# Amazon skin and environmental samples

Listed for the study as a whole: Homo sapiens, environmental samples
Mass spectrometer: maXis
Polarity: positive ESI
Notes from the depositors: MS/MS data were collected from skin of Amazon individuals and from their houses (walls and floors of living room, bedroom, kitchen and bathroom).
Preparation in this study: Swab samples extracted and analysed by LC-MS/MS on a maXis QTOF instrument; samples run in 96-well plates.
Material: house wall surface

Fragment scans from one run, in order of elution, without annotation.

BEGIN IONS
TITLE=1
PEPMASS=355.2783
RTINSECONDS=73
99.079 25
104.072 31
114.086 35
127.075 32
130.084 37
135.075 25
143.106 51
154.053 35
156.138 32
157.081 24
167.067 25
170.097 28
175.149 31
181.038 31
183.098 87
196.102 24
197.114 26
205.135 32
206.084 37
211.095 29
219.136 33
224.091 39
225.115 27
236.101 38
243.049 40
249.102 31
287.079 27
296.191 35
300.118 27
313.320 31
331.216 27
336.291 26
337.042 26
353.117 29
353.199 30
355.278 100
END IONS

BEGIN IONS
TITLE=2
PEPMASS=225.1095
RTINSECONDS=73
97.101 21
99.080 23
107.085 24
109.059 22
109.101 19
119.083 30
123.080 24
123.126 29
125.099 21
126.046 32
127.075 49
133.104 24
137.092 24
141.959 24
142.924 24
149.138 22
153.089 26
154.066 25
155.121 26
159.967 32
160.973 26
165.969 22
167.067 31
180.136 20
181.119 20
183.013 29
185.980 25
189.103 32
189.120 20
191.110 39
195.129 26
207.097 28
207.133 22
209.106 28
209.149 29
225.110 100
END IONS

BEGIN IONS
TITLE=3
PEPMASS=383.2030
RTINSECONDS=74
89.056 28
97.067 29
162.030 19
179.064 20
181.084 40
183.098 38
184.104 19
195.099 21
198.037 18
199.104 19
209.086 18
211.088 22
211.156 19
213.061 23
213.154 23
221.075 21
221.098 23
223.096 34
223.151 23
223.223 19
224.999 21
225.080 18
225.107 100
231.091 20
241.045 18
243.099 17
253.135 21
265.106 25
265.148 17
269.119 20
304.075 23
309.105 18
312.873 16
340.096 16
363.079 21
365.131 18
END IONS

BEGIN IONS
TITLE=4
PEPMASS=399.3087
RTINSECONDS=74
119.107 24
125.108 34
151.075 23
152.051 22
167.067 18
183.091 22
192.073 23
193.016 21
197.078 19
199.072 31
209.075 43
211.092 19
212.095 21
225.071 21
225.107 19
226.095 29
239.087 19
239.130 36
240.089 16
240.132 18
241.090 18
251.200 24
257.079 21
265.129 17
283.145 18
284.089 19
286.089 17
299.161 34
302.071 16
332.227 21
346.058 19
377.686 22
381.144 21
397.275 18
397.390 20
399.307 100
END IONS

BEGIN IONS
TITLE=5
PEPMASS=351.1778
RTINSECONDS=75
133.072 36
133.089 51
173.123 39
174.980 50
183.098 100
186.091 56
186.968 51
188.068 40
192.075 40
192.079 48
195.068 36
201.044 44
205.013 41
206.136 57
207.073 42
209.129 53
211.092 36
213.119 43
214.011 43
221.042 36
223.026 55
225.023 56
237.916 53
240.092 40
251.105 40
252.114 40
283.084 41
308.249 55
311.037 49
315.174 56
320.070 43
333.166 43
333.296 45
335.272 39
342.068 42
351.173 42
END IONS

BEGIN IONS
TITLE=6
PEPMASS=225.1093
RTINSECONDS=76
97.024 12
99.043 10
101.062 11
109.111 10
121.110 12
123.082 16
127.106 14
133.097 12
135.078 10
141.094 12
141.958 15
143.021 10
143.111 12
152.120 12
160.974 13
163.100 12
164.076 13
170.051 11
173.131 13
179.073 12
183.010 10
183.097 20
184.071 11
184.101 13
184.987 10
185.106 11
188.074 18
199.067 13
201.070 14
205.050 14
206.079 14
207.129 16
208.150 10
209.149 11
215.094 13
225.109 100
END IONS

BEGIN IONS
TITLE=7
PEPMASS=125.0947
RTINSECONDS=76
79.053 30
100.988 29
107.081 23
108.046 27
123.011 19
125.096 100
END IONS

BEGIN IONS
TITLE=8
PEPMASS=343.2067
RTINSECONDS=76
97.063 10
110.031 7
123.041 6
124.054 11
136.042 9
159.108 6
163.076 9
172.094 7
182.084 7
183.066 6
183.099 100
185.996 6
187.036 7
187.088 6
196.980 8
214.080 8
217.052 7
219.060 8
222.024 6
224.907 9
227.142 8
230.106 6
245.071 9
247.073 7
255.014 6
255.138 7
258.064 8
277.072 8
277.181 11
279.098 7
281.181 8
299.072 6
299.117 8
302.144 8
335.012 7
341.226 8
END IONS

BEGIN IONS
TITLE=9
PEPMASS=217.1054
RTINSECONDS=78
89.055 18
110.066 10
111.043 14
118.061 15
125.057 12
128.983 9
135.081 16
137.029 16
137.134 18
141.097 16
152.120 14
153.945 8
155.117 14
157.016 19
158.080 14
165.089 19
170.126 10
174.056 20
175.078 16
176.932 17
181.081 10
181.146 12
183.099 16
198.101 14
198.149 10
199.093 13
199.155 12
201.160 18
208.019 15
217.105 100
END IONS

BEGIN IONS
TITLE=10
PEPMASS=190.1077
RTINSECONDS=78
84.962 28
87.042 19
93.067 27
95.084 46
97.955 15
108.088 21
109.885 23
116.031 22
116.117 24
121.105 18
125.986 31
126.954 15
130.046 27
130.085 43
130.124 24
131.832 18
133.098 21
139.980 18
143.092 36
143.995 16
144.062 22
153.089 32
154.100 29
160.047 19
163.042 22
165.056 22
167.978 100
168.017 24
171.032 22
171.102 18
172.100 18
173.113 16
173.137 22
180.088 32
187.015 25
190.106 92
END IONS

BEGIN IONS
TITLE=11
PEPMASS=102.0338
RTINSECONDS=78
79.016 100
80.093 12
88.024 32
91.024 34
97.027 53
97.073 5
97.103 8
END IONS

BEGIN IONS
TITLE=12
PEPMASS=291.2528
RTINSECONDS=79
89.060 77
114.909 30
115.073 27
123.046 100
124.047 28
133.083 36
134.090 28
135.084 41
139.039 68
147.120 40
151.038 27
151.100 49
161.040 46
161.068 38
168.868 33
170.058 25
176.058 38
179.070 28
180.066 27
185.181 38
189.046 35
207.064 34
207.096 36
211.051 28
217.078 26
227.070 51
244.150 30
245.071 31
249.074 33
251.031 31
252.123 42
263.074 33
274.078 25
274.096 30
275.183 30
291.251 72
END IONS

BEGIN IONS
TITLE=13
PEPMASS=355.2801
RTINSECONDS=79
103.075 18
122.107 23
127.106 27
142.102 17
147.115 20
169.085 27
175.033 19
181.080 54
183.099 100
189.032 29
195.091 24
197.111 22
199.090 17
209.152 23
211.098 18
212.098 22
214.060 22
217.025 19
223.129 21
233.080 27
243.179 29
245.146 18
261.139 29
264.087 23
267.097 27
270.117 27
279.201 22
299.096 26
313.316 20
315.054 20
315.202 22
321.227 19
335.161 21
335.270 23
337.210 21
355.282 52
END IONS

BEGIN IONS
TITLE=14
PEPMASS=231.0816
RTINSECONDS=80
87.040 19
95.047 20
95.082 20
99.046 17
113.065 20
113.092 24
126.024 18
139.076 11
144.129 7
162.978 18
168.014 16
169.015 16
170.203 19
172.098 69
173.075 24
173.100 24
179.011 12
182.005 9
189.117 24
190.989 18
191.021 13
195.068 16
195.101 17
195.997 21
197.120 23
200.087 14
202.165 18
205.098 17
210.088 21
224.105 5
231.085 100
END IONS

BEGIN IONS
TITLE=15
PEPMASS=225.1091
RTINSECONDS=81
81.071 30
85.066 26
98.973 24
99.970 18
105.068 19
109.064 30
109.102 21
121.100 21
137.094 18
141.955 21
142.059 21
149.092 26
150.091 19
151.070 23
152.017 26
153.053 21
165.012 18
167.064 24
167.106 19
180.010 18
180.103 19
181.054 22
183.095 19
190.124 23
191.093 22
197.136 21
200.982 19
205.085 23
206.107 17
207.096 22
207.138 41
207.987 22
209.161 26
222.098 24
223.103 20
225.107 100
END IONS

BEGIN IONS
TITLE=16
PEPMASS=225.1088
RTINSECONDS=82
81.066 25
95.089 28
100.117 26
107.046 22
107.083 29
109.103 25
111.080 29
123.077 36
123.113 21
127.082 28
127.113 31
129.041 23
141.958 30
151.114 21
153.092 23
161.148 32
163.115 23
164.089 23
164.122 23
165.127 23
166.092 20
172.032 29
174.059 24
179.147 23
180.061 32
180.146 28
189.080 29
191.141 31
206.090 27
207.096 20
207.138 42
208.118 23
209.101 26
209.153 32
223.104 21
225.109 100
END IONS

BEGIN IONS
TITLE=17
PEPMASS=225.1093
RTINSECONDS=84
97.063 9
99.042 44
108.999 9
109.030 11
109.099 16
110.100 12
123.077 10
125.095 11
127.107 11
129.091 12
135.049 13
137.062 11
158.076 13
161.133 11
163.111 14
165.094 14
166.061 10
167.149 9
170.058 11
171.115 12
179.022 11
180.143 9
182.967 12
183.082 14
184.098 12
184.962 10
191.140 10
193.035 14
200.979 12
201.016 13
207.140 23
208.067 9
209.127 14
214.083 11
222.169 9
225.108 100
END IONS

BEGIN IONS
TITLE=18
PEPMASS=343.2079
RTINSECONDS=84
114.090 9
167.064 8
169.012 7
170.092 6
172.094 6
181.080 12
183.099 100
184.100 11
185.105 6
187.031 8
187.080 9
193.052 11
197.047 7
199.076 6
204.063 6
205.033 8
227.160 6
246.062 8
249.058 7
249.988 7
255.052 8
275.077 6
275.113 6
280.095 9
283.951 7
285.044 8
298.076 11
301.183 7
308.231 9
310.028 6
321.049 8
323.265 9
324.005 7
326.102 6
327.207 7
341.168 9
END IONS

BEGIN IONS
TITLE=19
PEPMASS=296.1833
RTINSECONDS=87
83.083 18
107.042 23
114.090 18
114.105 29
131.038 26
139.036 18
149.027 22
151.072 25
164.910 17
166.092 18
175.086 18
180.061 22
181.085 34
182.091 18
183.099 100
183.150 18
191.071 19
200.923 26
211.031 21
218.166 20
219.016 22
221.047 19
232.040 20
239.236 35
250.029 21
255.014 21
257.250 26
272.068 19
275.044 17
276.989 19
277.066 18
277.216 22
279.058 20
279.138 21
279.168 18
279.231 21
END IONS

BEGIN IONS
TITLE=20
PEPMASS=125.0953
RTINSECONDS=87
88.050 23
97.101 34
106.993 26
107.085 30
125.095 100
END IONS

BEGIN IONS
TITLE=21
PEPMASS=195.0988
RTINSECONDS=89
82.016 95
83.043 64
95.090 72
107.069 80
108.054 53
109.956 53
111.114 53
111.951 49
113.054 50
113.965 62
115.052 44
121.100 42
125.099 42
131.950 45
133.083 47
136.068 58
137.060 48
138.104 62
140.950 55
149.090 44
151.097 26
153.048 41
153.947 55
154.933 36
155.064 52
159.103 60
164.892 48
169.018 33
170.974 52
170.996 58
172.974 35
172.995 51
179.072 82
191.118 75
191.145 46
195.101 100
END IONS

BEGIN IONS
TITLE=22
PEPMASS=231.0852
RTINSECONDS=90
100.046 15
100.081 28
107.083 15
123.084 13
125.119 16
130.088 22
135.102 25
141.024 18
153.086 24
155.996 24
161.057 24
165.005 10
169.046 22
169.098 18
170.030 27
171.006 18
172.099 63
173.121 23
179.043 22
179.102 14
185.168 21
191.068 17
195.129 23
197.078 16
197.120 21
199.241 12
199.980 18
205.016 12
213.061 17
213.119 22
213.148 27
215.071 19
215.130 13
216.124 17
220.197 25
231.082 100
END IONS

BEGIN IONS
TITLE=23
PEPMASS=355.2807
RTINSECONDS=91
99.042 15
114.092 16
115.097 15
129.059 14
137.099 16
146.968 15
157.136 20
165.097 24
165.130 13
169.054 26
176.092 20
179.083 20
183.099 43
194.120 14
195.064 16
195.101 14
197.056 17
197.079 30
197.126 16
198.146 16
199.056 17
203.048 18
209.032 14
212.026 14
223.080 18
227.065 14
242.984 16
252.073 19
253.046 14
276.024 21
283.145 16
286.271 16
295.049 18
323.186 16
336.159 14
355.278 100
END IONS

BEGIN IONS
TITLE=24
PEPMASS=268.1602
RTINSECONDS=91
99.042 56
99.081 54
109.094 54
110.064 53
114.089 64
118.053 67
124.070 49
135.079 71
136.077 72
144.960 54
149.093 54
154.090 75
165.007 72
167.998 52
168.109 60
173.095 54
175.080 55
183.042 57
194.075 59
195.104 77
201.039 57
201.089 61
206.070 58
209.026 64
209.110 100
210.114 53
223.214 61
225.017 48
233.050 58
234.068 51
245.015 63
245.053 53
246.059 54
249.152 69
251.130 67
268.161 100
END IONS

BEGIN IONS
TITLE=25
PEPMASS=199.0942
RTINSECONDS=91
95.047 16
97.990 24
98.935 14
99.044 25
107.085 15
111.084 20
114.971 22
115.076 20
116.975 17
119.051 23
121.063 17
123.038 24
129.062 22
137.074 14
139.071 20
139.110 14
141.092 17
144.040 21
147.038 15
159.058 15
163.073 20
163.990 27
164.076 19
165.127 23
169.103 15
170.048 22
178.092 25
180.133 14
181.083 16
182.077 17
182.121 19
183.104 17
183.155 14
188.046 15
195.093 18
199.092 100
END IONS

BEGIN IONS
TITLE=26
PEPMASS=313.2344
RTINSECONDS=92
91.052 23
133.065 26
139.036 20
139.113 33
143.002 21
164.112 30
169.041 28
171.115 18
175.072 18
177.129 18
181.121 26
183.095 52
187.110 18
202.049 23
207.059 20
210.123 25
213.046 23
214.022 20
220.047 23
224.165 21
231.036 27
245.034 23
248.908 24
251.124 18
253.248 24
259.875 17
273.017 23
276.014 18
276.193 20
290.071 18
291.084 27
296.215 21
301.166 18
304.099 20
311.188 39
313.234 100
END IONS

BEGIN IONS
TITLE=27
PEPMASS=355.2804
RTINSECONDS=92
99.054 27
109.103 24
135.079 35
139.076 26
167.144 30
174.145 37
177.022 44
177.104 26
181.084 34
182.094 45
183.101 59
184.102 24
185.108 24
193.089 32
195.094 33
197.075 30
199.096 23
211.086 30
212.093 27
214.951 33
218.995 26
231.178 29
239.083 29
242.999 30
255.040 28
261.049 29
262.120 34
267.874 24
271.033 25
275.123 27
282.209 28
283.104 30
299.134 35
321.167 31
323.244 25
355.282 100
END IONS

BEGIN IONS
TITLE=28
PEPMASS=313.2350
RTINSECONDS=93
85.101 15
91.056 15
111.120 19
115.977 16
125.093 24
137.029 19
137.074 15
137.092 19
141.052 17
146.023 17
155.069 39
155.104 33
157.078 15
177.159 16
181.057 21
183.050 16
183.097 41
188.071 18
190.066 22
191.027 14
191.104 15
199.092 21
203.172 20
213.066 25
233.992 18
235.115 15
255.061 16
261.988 18
266.146 15
266.169 18
266.912 23
282.185 20
285.122 19
286.072 16
311.209 15
313.233 100
END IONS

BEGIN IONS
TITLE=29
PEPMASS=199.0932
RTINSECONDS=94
91.054 31
99.081 21
107.052 22
111.118 24
113.102 30
121.072 27
123.079 23
125.053 22
127.048 24
135.118 28
137.053 21
139.038 22
139.078 19
140.043 19
141.093 32
145.046 44
151.057 31
155.071 33
156.964 24
157.996 26
165.012 24
177.981 21
179.048 33
180.087 30
180.974 25
181.030 24
181.080 67
181.125 23
181.152 20
182.078 21
182.907 21
184.133 20
192.994 28
195.001 23
195.084 30
199.093 100
END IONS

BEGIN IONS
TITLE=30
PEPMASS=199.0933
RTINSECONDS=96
93.072 22
95.082 19
99.043 29
100.069 21
107.951 17
109.068 16
113.054 17
113.096 15
119.083 23
123.042 20
124.999 18
125.055 15
135.079 21
137.090 20
139.108 20
140.044 26
145.102 19
147.082 20
152.031 20
153.089 22
155.069 29
156.076 20
163.052 22
165.071 18
171.090 22
177.072 34
178.076 22
179.062 22
181.057 25
181.084 34
181.117 33
183.101 20
188.065 27
189.051 21
191.085 22
199.092 100
END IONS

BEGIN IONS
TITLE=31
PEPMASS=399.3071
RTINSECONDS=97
101.098 29
114.092 21
176.985 20
180.093 20
181.077 20
183.104 20
184.102 40
185.092 30
194.092 20
199.092 44
200.076 30
201.100 21
209.020 20
209.075 19
210.122 21
222.996 23
223.098 19
224.099 20
225.077 20
228.105 19
239.090 52
240.086 38
253.011 27
256.148 19
272.157 23
290.684 26
297.009 19
297.108 19
299.163 37
300.164 20
325.062 19
327.756 18
353.083 20
360.420 19
397.169 20
399.306 100
END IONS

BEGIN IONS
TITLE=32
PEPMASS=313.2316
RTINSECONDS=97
109.063 22
109.105 25
111.080 20
113.056 19
113.099 20
124.081 26
125.984 19
135.114 19
141.091 21
149.031 21
149.058 18
162.137 23
181.062 27
181.072 21
183.098 46
195.035 21
195.107 27
199.088 19
201.112 20
209.118 22
218.131 19
225.110 19
227.062 19
234.101 25
236.180 22
248.102 24
249.181 20
265.012 22
269.105 19
271.262 18
275.206 18
291.054 19
295.090 19
299.086 23
311.192 22
313.234 100
END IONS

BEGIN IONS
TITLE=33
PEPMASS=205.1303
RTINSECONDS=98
88.072 24
100.077 28
103.051 24
127.037 22
140.116 19
141.085 20
143.099 28
146.059 22
146.083 33
149.094 18
151.077 22
153.053 30
159.093 32
160.994 32
169.084 27
171.102 35
173.066 31
176.081 28
181.984 18
186.105 27
186.154 24
186.955 34
187.129 20
188.074 86
189.062 24
205.130 100
END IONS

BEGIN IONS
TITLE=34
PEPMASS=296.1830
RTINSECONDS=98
103.077 16
114.097 46
128.155 18
129.055 14
135.114 19
137.129 18
151.079 16
153.090 17
167.021 17
182.148 13
183.099 100
187.153 18
191.153 22
200.098 18
207.085 21
216.130 16
217.084 18
220.053 16
221.027 21
221.098 14
231.036 22
233.023 23
235.036 18
235.118 14
236.049 16
239.230 18
244.042 16
256.257 19
257.248 35
263.206 21
267.078 16
272.026 14
279.091 18
279.234 18
281.048 20
294.169 16
END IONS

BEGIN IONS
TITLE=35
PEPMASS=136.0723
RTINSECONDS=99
94.063 34
107.085 23
108.079 25
112.989 21
117.072 30
136.072 100
END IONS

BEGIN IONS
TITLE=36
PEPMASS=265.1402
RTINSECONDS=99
97.101 39
105.073 36
109.099 69
125.098 38
136.077 32
136.985 32
141.047 39
141.094 70
147.041 41
153.052 43
159.068 50
172.071 41
173.084 39
177.067 39
179.070 38
185.092 37
187.113 35
192.144 39
196.086 40
199.067 41
205.093 39
207.102 34
209.026 39
213.970 33
223.102 38
225.116 36
228.090 42
229.139 36
241.888 41
242.030 34
245.127 43
249.143 42
250.073 39
257.126 39
263.090 45
265.139 100
END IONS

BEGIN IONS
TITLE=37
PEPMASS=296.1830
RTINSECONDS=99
98.100 11
99.044 12
114.092 16
116.074 16
127.077 11
127.113 13
136.079 11
141.090 29
150.035 20
153.046 14
158.079 12
166.053 14
179.080 15
182.091 19
183.039 20
183.100 100
189.128 13
199.062 14
201.008 14
212.029 12
215.146 10
217.105 15
221.160 11
227.053 12
229.043 13
229.070 10
255.084 10
256.257 15
257.243 24
277.109 13
277.201 13
278.069 10
279.095 15
286.113 16
291.094 17
296.187 15
END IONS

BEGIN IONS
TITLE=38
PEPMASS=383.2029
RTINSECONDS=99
165.081 22
172.092 23
181.082 21
183.006 21
183.074 33
183.102 100
200.090 25
205.024 20
207.002 24
207.099 17
211.101 27
211.997 19
212.087 25
213.069 19
213.110 21
215.068 33
218.108 25
221.081 20
221.986 30
223.094 34
225.110 60
232.089 18
232.998 19
235.036 24
237.018 19
237.092 28
251.121 17
252.171 22
300.132 18
313.204 20
315.100 19
322.176 20
327.054 23
337.107 32
346.150 19
381.179 18
END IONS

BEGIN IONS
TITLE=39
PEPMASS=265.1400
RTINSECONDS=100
99.044 17
110.062 14
125.090 16
133.106 17
139.108 12
141.071 13
143.090 24
144.024 16
149.136 12
154.051 14
159.038 23
171.123 20
177.059 15
180.090 13
181.097 14
184.087 15
185.089 16
189.125 15
201.115 15
203.065 23
205.098 13
205.138 19
207.070 19
217.061 14
223.047 18
225.080 17
225.113 15
229.073 12
231.136 13
234.044 15
241.054 15
247.232 28
248.228 14
249.115 20
263.158 13
265.141 100
END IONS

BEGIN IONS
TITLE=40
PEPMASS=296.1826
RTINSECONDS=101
87.044 27
114.088 22
125.059 30
127.071 22
135.040 18
136.058 22
139.111 23
149.057 25
160.133 18
162.094 24
165.092 18
167.114 27
178.076 25
183.099 100
193.088 22
198.087 24
198.877 20
201.132 23
207.065 34
221.077 22
231.103 22
233.235 36
235.109 24
239.238 28
240.949 24
242.201 23
252.026 20
253.005 19
257.062 26
257.251 22
261.043 21
267.071 41
272.912 25
274.046 20
280.248 24
284.260 23
END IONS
